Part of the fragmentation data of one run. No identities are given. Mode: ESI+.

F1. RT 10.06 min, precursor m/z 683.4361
VERY STRONG, >70%	683.433
WEAK, <10%	146.063 / 196.109 / 215.089 / 219.083 / 243.118 / 257.167 / 284.098 / 287.135 / 327.227 / 328.234 / 329.231 / 332.043 / 343.203 / 365.175 / 376.221 / 376.256 / 380.348 / 391.198 / 419.221 / 435.243 / 446.256 / 449.972 / 454.747 / 478.864 / 493.316 / 503.664 / 522.147 / 551.274 / 557.276 / 568.984 / 599.325 / 613.718 / 615.741 / 646.310 / 656.171

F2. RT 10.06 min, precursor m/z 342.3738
VERY STRONG, >70%	342.370
MEDIUM, 10-30%	136.917 / 166.075 / 174.188 / 230.255 / 252.165 / 282.155 / 284.168 / 286.862 / 305.251 / 309.232
WEAK, <10%	175.814 / 211.097 / 218.103 / 273.109 / 294.277 / 298.351 / 301.179 / 316.179 / 317.929 / 318.682 / 323.178 / 324.374 / 325.202 / 330.793 / 338.994 / 340.197

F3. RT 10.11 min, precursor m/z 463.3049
VERY STRONG, >70%	463.302
WEAK, <10%	118.930 / 125.065 / 127.037 / 156.074 / 157.070 / 177.029 / 183.105 / 186.087 / 188.066 / 199.092 / 215.089 / 218.074 / 254.103 / 256.909 / 264.020 / 270.969 / 277.223 / 287.229 / 311.953 / 332.169 / 337.163 / 338.163 / 344.254 / 356.221 / 362.150 / 377.198 / 379.211 / 384.098 / 387.182 / 388.203 / 410.192 / 412.319 / 427.760 / 441.351 / 442.070

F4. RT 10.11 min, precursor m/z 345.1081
VERY STRONG, >70%	345.107
MEDIUM, 10-30%	100.079 / 139.049 / 156.139 / 169.126 / 192.067 / 213.109 / 270.105 / 302.933 / 343.226
WEAK, <10%	100.989 / 121.027 / 150.040 / 156.950 / 156.970 / 163.075 / 167.079 / 172.170 / 210.924 / 211.873 / 212.891 / 252.928 / 285.185 / 287.192 / 305.752 / 320.147 / 320.924 / 325.367 / 333.073 / 342.381 / 343.306 / 343.374

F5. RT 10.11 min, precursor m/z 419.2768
VERY STRONG, >70%	419.275
MEDIUM, 10-30%	157.048 / 208.903 / 250.846 / 251.954 / 282.286 / 345.082 / 356.991 / 374.752
WEAK, <10%	166.989 / 247.100 / 326.301 / 349.168 / 356.326 / 369.680 / 373.059 / 373.305 / 377.009 / 377.179 / 400.260 / 402.226 / 406.199

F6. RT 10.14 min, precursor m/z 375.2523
VERY STRONG, >70%	375.252
MEDIUM, 10-30%	178.119 / 206.948 / 260.041 / 290.955 / 318.852 / 347.048 / 349.045
WEAK, <10%	143.883 / 155.066 / 158.926 / 166.029 / 176.937 / 177.048 / 299.149 / 305.909 / 314.701 / 319.172 / 336.923 / 350.858 / 370.258 / 373.116 / 373.247

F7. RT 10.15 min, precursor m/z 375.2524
VERY STRONG, >70%	375.249
MEDIUM, 10-30%	159.067 / 160.998 / 183.126 / 204.958 / 226.893 / 247.933 / 256.157 / 256.883 / 257.104 / 269.147 / 288.925 / 292.910 / 320.967 / 332.852 / 341.899
WEAK, <10%	108.077 / 188.924 / 203.079 / 225.985 / 234.117 / 257.126 / 259.862 / 261.069 / 295.107 / 312.942 / 314.892 / 318.220 / 328.942 / 336.208 / 357.269 / 373.211

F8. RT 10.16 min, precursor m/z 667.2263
VERY STRONG, >70%	345.108
MEDIUM, 10-30%	156.138 / 157.147 / 184.073 / 212.929 / 301.217 / 343.220 / 345.250 / 346.108 / 347.101 / 363.113 / 478.845 / 585.330 / 621.240
WEAK, <10%	221.138 / 265.159 / 285.908 / 297.217 / 345.228 / 346.262 / 411.923 / 420.816 / 509.132 / 569.725 / 570.209 / 578.992 / 590.242 / 604.479 / 608.837 / 622.918 / 624.389 / 627.232 / 630.201 / 648.107 / 662.786 / 664.971

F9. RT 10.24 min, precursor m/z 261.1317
VERY STRONG, >70%	261.131
MEDIUM, 10-30%	259.277
WEAK, <10%	109.106 / 126.984 / 130.893 / 143.082 / 144.000 / 157.142 / 160.004 / 163.108 / 170.066 / 175.036 / 190.915 / 211.126 / 238.095 / 258.276

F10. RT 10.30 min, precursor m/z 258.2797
VERY STRONG, >70%	258.277
MEDIUM, 10-30%	101.955 / 107.963 / 120.953 / 140.988 / 181.158 / 203.990 / 206.142 / 206.897 / 209.127 / 251.947

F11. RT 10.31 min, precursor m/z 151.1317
VERY STRONG, >70%	135.104
MEDIUM, 10-30%	120.080 / 134.096 / 136.108 / 151.130
WEAK, <10%	107.070 / 122.095

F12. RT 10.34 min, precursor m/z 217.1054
VERY STRONG, >70%	217.104
MEDIUM, 10-30%	128.980
WEAK, <10%	165.972 / 175.028 / 187.112 / 200.952 / 215.246

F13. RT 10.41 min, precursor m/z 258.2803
VERY STRONG, >70%	258.279
STRONG, 30-70%	147.005 / 167.994 / 168.937 / 183.215 / 236.976 / 256.265
MEDIUM, 10-30%	136.001

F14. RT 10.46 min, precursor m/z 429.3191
VERY STRONG, >70%	429.316
MEDIUM, 10-30%	164.938 / 248.958 / 344.879 / 427.267
WEAK, <10%	145.999 / 172.117 / 204.895 / 220.931 / 226.947 / 249.075 / 250.169 / 267.094 / 306.083 / 311.293 / 328.877 / 339.185 / 352.138 / 367.048 / 371.181 / 372.079 / 373.932 / 374.794 / 383.182 / 384.165 / 386.035 / 388.005 / 389.200 / 389.991 / 391.167 / 404.828 / 407.186 / 408.215 / 425.122 / 426.374 / 427.328

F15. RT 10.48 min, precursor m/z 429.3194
VERY STRONG, >70%	429.317
MEDIUM, 10-30%	152.942 / 176.879 / 215.960 / 303.307 / 304.890 / 337.208 / 357.213 / 374.883 / 395.156 / 399.278 / 407.050 / 407.200 / 408.212 / 420.139 / 427.155 / 427.316 / 427.399
WEAK, <10%	157.010 / 163.032 / 180.906 / 226.965 / 238.098 / 264.117 / 266.275 / 270.226 / 314.924 / 321.852 / 328.794 / 383.151 / 385.805 / 387.997 / 389.201 / 406.877 / 410.970 / 427.251

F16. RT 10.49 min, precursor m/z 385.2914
VERY STRONG, >70%	385.293
MEDIUM, 10-30%	109.098 / 116.052 / 172.110 / 246.878 / 300.921 / 303.020 / 327.228 / 343.214 / 344.020 / 351.015
WEAK, <10%	213.062 / 239.889 / 269.092 / 272.899 / 284.235 / 313.220 / 319.172 / 323.038 / 325.210 / 326.100 / 326.233 / 328.226 / 329.953 / 339.210 / 339.815 / 345.200 / 345.241 / 351.295 / 356.221 / 361.018 / 363.257 / 366.225 / 373.178 / 382.972 / 383.346

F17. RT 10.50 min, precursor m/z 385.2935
VERY STRONG, >70%	385.290
MEDIUM, 10-30%	173.132 / 243.944 / 327.231
WEAK, <10%	141.125 / 166.160 / 203.113 / 214.115 / 234.093 / 234.857 / 234.922 / 249.914 / 251.938 / 258.273 / 276.878 / 285.101 / 299.235 / 300.921 / 301.038 / 307.694 / 323.253 / 324.883 / 329.234 / 331.021 / 333.266 / 335.293 / 338.982 / 341.016 / 343.218 / 348.376 / 350.132 / 351.024 / 360.236 / 361.045 / 366.370 / 370.863

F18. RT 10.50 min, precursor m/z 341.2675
VERY STRONG, >70%	341.265
MEDIUM, 10-30%	133.065 / 213.010 / 269.151 / 299.231
WEAK, <10%	105.072 / 137.097 / 163.083 / 203.107 / 210.032 / 222.953 / 265.124 / 267.091 / 277.097 / 283.095 / 290.100 / 301.135 / 313.203 / 323.231

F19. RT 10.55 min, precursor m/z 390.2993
VERY STRONG, >70%	390.294
MEDIUM, 10-30%	101.951 / 135.005 / 166.982 / 187.012 / 216.048 / 236.961 / 246.922 / 249.911 / 254.929 / 266.984 / 282.901 / 297.890 / 307.017 / 318.011 / 327.871 / 329.236 / 332.950 / 334.823 / 348.001 / 349.005 / 349.161 / 353.413 / 359.198 / 388.299
WEAK, <10%	90.984 / 172.118 / 177.032 / 219.929 / 255.053 / 279.205 / 313.939 / 328.239 / 354.930

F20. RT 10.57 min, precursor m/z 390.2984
VERY STRONG, >70%	390.296
MEDIUM, 10-30%	333.913 / 348.113 / 360.009
WEAK, <10%	170.951 / 201.203 / 201.932 / 209.951 / 250.178 / 274.941 / 305.951 / 319.987 / 320.016 / 320.824 / 325.389 / 329.249 / 330.002 / 330.246 / 332.217 / 341.064 / 348.930 / 349.004 / 350.009 / 352.131 / 352.205 / 356.033

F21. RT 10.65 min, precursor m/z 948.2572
VERY STRONG, >70%	327.228
STRONG, 30-70%	328.231 / 644.009
MEDIUM, 10-30%	226.946 / 323.280 / 325.210 / 326.215 / 329.236 / 359.119 / 540.769 / 616.190 / 645.028 / 687.649 / 814.696 / 833.222 / 856.721 / 884.720 / 912.370
WEAK, <10%	345.234 / 382.026 / 493.819 / 534.981 / 590.851 / 603.794 / 626.693 / 644.206 / 644.994 / 646.011 / 680.855 / 742.914 / 747.744 / 840.828 / 860.745 / 903.519 / 904.698 / 935.502

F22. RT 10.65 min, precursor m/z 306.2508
VERY STRONG, >70%	269.223 / 288.237
STRONG, 30-70%	105.071 / 107.963 / 135.005 / 145.100 / 146.109 / 147.119 / 153.004 / 161.053 / 161.132 / 164.147 / 165.084 / 170.103 / 172.124 / 173.908 / 194.082 / 194.157 / 201.163 / 201.779 / 218.194 / 220.857 / 227.177 / 231.169 / 247.225 / 262.896 / 262.925 / 266.087 / 270.059 / 270.223 / 282.901 / 291.209 / 303.695 / 304.726 / 306.247
MEDIUM, 10-30%	175.152

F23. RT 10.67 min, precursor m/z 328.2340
VERY STRONG, >70%	328.231
STRONG, 30-70%	286.311
MEDIUM, 10-30%	101.949 / 135.119 / 233.213 / 280.070 / 282.269 / 287.310 / 297.200 / 312.171
WEAK, <10%	119.088 / 143.084 / 185.041 / 236.149 / 268.263 / 283.058 / 286.282 / 286.683 / 286.919 / 309.280 / 310.307 / 311.286 / 323.833 / 326.223 / 326.390

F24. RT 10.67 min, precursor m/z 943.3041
VERY STRONG, >70%	322.270
STRONG, 30-70%	644.011
MEDIUM, 10-30%	323.274
WEAK, <10%	151.075 / 158.964 / 173.132 / 200.977 / 215.107 / 226.955 / 294.878 / 310.843 / 324.280 / 325.026 / 335.136 / 368.877 / 416.065 / 429.920 / 441.183 / 484.887 / 492.105 / 505.000 / 596.875 / 622.560 / 622.853 / 641.169 / 643.202 / 645.018 / 646.006 / 647.023 / 711.265 / 743.967 / 756.066 / 821.482 / 854.171 / 855.964 / 897.606

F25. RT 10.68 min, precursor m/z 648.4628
VERY STRONG, >70%	349.173
STRONG, 30-70%	322.273
MEDIUM, 10-30%	135.005 / 323.272 / 348.285 / 350.179 / 357.408 / 499.799 / 502.218 / 624.523
WEAK, <10%	133.100 / 195.118 / 210.918 / 294.127 / 306.895 / 308.976 / 322.209 / 345.236 / 346.084 / 346.242 / 350.294 / 351.190 / 351.253 / 367.181 / 367.242 / 389.221 / 443.201 / 443.322 / 468.902 / 469.402 / 487.885 / 585.123 / 597.473 / 616.166 / 645.542 / 646.001

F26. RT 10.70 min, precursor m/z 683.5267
VERY STRONG, >70%	338.234
STRONG, 30-70%	384.244 / 683.520
MEDIUM, 10-30%	326.232 / 339.239 / 356.247 / 385.242 / 386.245 / 637.515
WEAK, <10%	300.282 / 308.226 / 313.220 / 322.271 / 329.123 / 331.215 / 338.690 / 340.241 / 344.249 / 352.224 / 354.720 / 357.246 / 358.259 / 358.335 / 364.863 / 374.258 / 382.222 / 383.097 / 386.119 / 387.235 / 469.407 / 487.894 / 498.399 / 517.379 / 631.396 / 638.532 / 681.760

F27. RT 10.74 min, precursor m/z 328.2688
VERY STRONG, >70%	252.877 / 286.303 / 326.212
STRONG, 30-70%	121.097 / 186.220 / 213.187 / 234.873 / 237.911 / 241.148 / 248.858 / 267.267 / 286.164 / 287.311 / 309.232 / 320.284 / 326.309 / 326.368
MEDIUM, 10-30%	282.282 / 287.350 / 288.945 / 319.919 / 324.141 / 325.177

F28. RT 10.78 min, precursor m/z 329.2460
VERY STRONG, >70%	329.244
STRONG, 30-70%	327.227
MEDIUM, 10-30%	188.137 / 274.107 / 286.311 / 287.334 / 319.009
WEAK, <10%	92.060 / 137.132 / 140.980 / 145.098 / 177.133 / 179.104 / 192.003 / 250.065 / 266.194 / 266.903 / 269.229 / 271.923 / 284.127 / 292.270 / 300.306 / 311.079 / 313.135 / 327.190 / 327.377

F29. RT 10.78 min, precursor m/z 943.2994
VERY STRONG, >70%	322.272
MEDIUM, 10-30%	323.272 / 644.013
WEAK, <10%	173.109 / 229.140 / 323.203 / 323.321 / 324.288 / 325.207 / 325.382 / 326.701 / 327.226 / 356.920 / 407.082 / 439.918 / 457.156 / 503.811 / 524.674 / 580.842 / 625.040 / 634.800 / 635.708 / 645.023 / 646.016 / 648.766 / 652.304 / 692.827 / 700.842 / 726.934 / 745.971 / 764.710 / 848.980 / 857.799 / 864.726 / 880.416 / 940.898

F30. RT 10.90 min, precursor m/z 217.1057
VERY STRONG, >70%	217.104
WEAK, <10%	105.071 / 112.994 / 128.951 / 156.888 / 187.120 / 192.177 / 193.005

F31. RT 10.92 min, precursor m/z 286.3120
VERY STRONG, >70%	286.311
WEAK, <10%	91.052 / 114.133 / 117.088 / 147.124 / 161.099 / 170.103 / 173.127 / 178.907 / 188.916 / 189.165 / 199.920 / 205.157 / 213.167 / 216.914 / 219.867 / 229.162 / 246.743 / 247.212 / 247.939 / 255.170 / 257.225 / 258.129 / 259.243 / 263.994 / 268.293 / 269.223 / 270.131 / 270.231 / 283.705 / 284.292 / 284.323

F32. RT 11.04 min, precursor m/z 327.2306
VERY STRONG, >70%	327.233
MEDIUM, 10-30%	101.945 / 105.069 / 116.052 / 124.019 / 197.061 / 204.083 / 204.102 / 205.095 / 236.055 / 250.957 / 257.822 / 267.286 / 286.311 / 286.801 / 304.296 / 325.213 / 325.274 / 325.364
WEAK, <10%	261.900 / 284.228 / 286.282

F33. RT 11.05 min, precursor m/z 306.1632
VERY STRONG, >70%	185.130 / 287.238
STRONG, 30-70%	139.033 / 155.091 / 155.883 / 165.125 / 174.139 / 178.947 / 221.185 / 221.896 / 235.929 / 236.912 / 260.131 / 281.007 / 289.236 / 304.299

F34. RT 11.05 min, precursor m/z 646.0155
VERY STRONG, >70%	644.010
MEDIUM, 10-30%	329.252 / 345.107 / 644.091 / 646.020
WEAK, <10%	107.966 / 156.139 / 168.942 / 175.036 / 196.957 / 262.012 / 262.925 / 273.982 / 288.049 / 290.914 / 294.158 / 310.879 / 313.967 / 319.998 / 327.219 / 333.775 / 341.222 / 347.104 / 392.960 / 396.848 / 437.779 / 462.722 / 480.811 / 508.818 / 526.230 / 561.348 / 568.851 / 600.245 / 621.369 / 622.029 / 624.877

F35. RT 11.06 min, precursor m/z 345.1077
VERY STRONG, >70%	345.107
MEDIUM, 10-30%	100.074 / 198.925 / 314.175 / 328.148 / 343.220
WEAK, <10%	101.879 / 111.964 / 156.138 / 209.965 / 217.114 / 258.964 / 305.867

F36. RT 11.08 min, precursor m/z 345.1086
VERY STRONG, >70%	345.105
MEDIUM, 10-30%	156.138
WEAK, <10%	100.079 / 105.033 / 114.966 / 135.005 / 157.142 / 168.027 / 208.908 / 212.108 / 264.881 / 286.309 / 287.307 / 301.211 / 303.082 / 303.234 / 305.199 / 306.881 / 311.237 / 312.041 / 317.259 / 336.160 / 343.220

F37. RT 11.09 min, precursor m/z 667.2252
VERY STRONG, >70%	345.106
MEDIUM, 10-30%	156.138 / 346.109
WEAK, <10%	347.108 / 348.110 / 358.934

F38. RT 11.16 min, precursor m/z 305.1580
VERY STRONG, >70%	305.156
MEDIUM, 10-30%	107.086 / 127.004 / 137.095 / 175.144 / 190.141 / 270.229 / 303.183
WEAK, <10%	133.100 / 135.112 / 141.070 / 161.094 / 161.129 / 167.110 / 168.973 / 212.238 / 215.174 / 242.867 / 248.943 / 258.088 / 261.221 / 265.160 / 273.146 / 275.932 / 288.928 / 289.248 / 300.065 / 303.148 / 303.226

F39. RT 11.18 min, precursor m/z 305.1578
VERY STRONG, >70%	305.157
MEDIUM, 10-30%	148.118 / 185.133 / 210.953 / 271.159 / 289.294 / 291.182
WEAK, <10%	93.071 / 107.086 / 121.099 / 123.118 / 127.071 / 135.116 / 175.964 / 177.128 / 180.976 / 187.139 / 228.174 / 236.970 / 243.891 / 246.887 / 258.235 / 259.118 / 267.124 / 272.873 / 276.243 / 283.126 / 288.235 / 294.035 / 303.190 / 303.233

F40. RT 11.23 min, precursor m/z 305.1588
VERY STRONG, >70%	305.159
MEDIUM, 10-30%	55.068 / 93.067 / 116.052 / 119.082 / 121.105 / 133.102 / 135.114 / 160.113 / 161.134 / 185.006 / 220.907 / 239.892 / 285.212 / 302.134
WEAK, <10%	122.104 / 134.950 / 137.965 / 173.132 / 219.897 / 223.087 / 285.175 / 285.283 / 287.175 / 287.239 / 303.138 / 303.177 / 303.229

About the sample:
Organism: Streptococcus mitis
MS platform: maXis
Material: biofilm extract
Data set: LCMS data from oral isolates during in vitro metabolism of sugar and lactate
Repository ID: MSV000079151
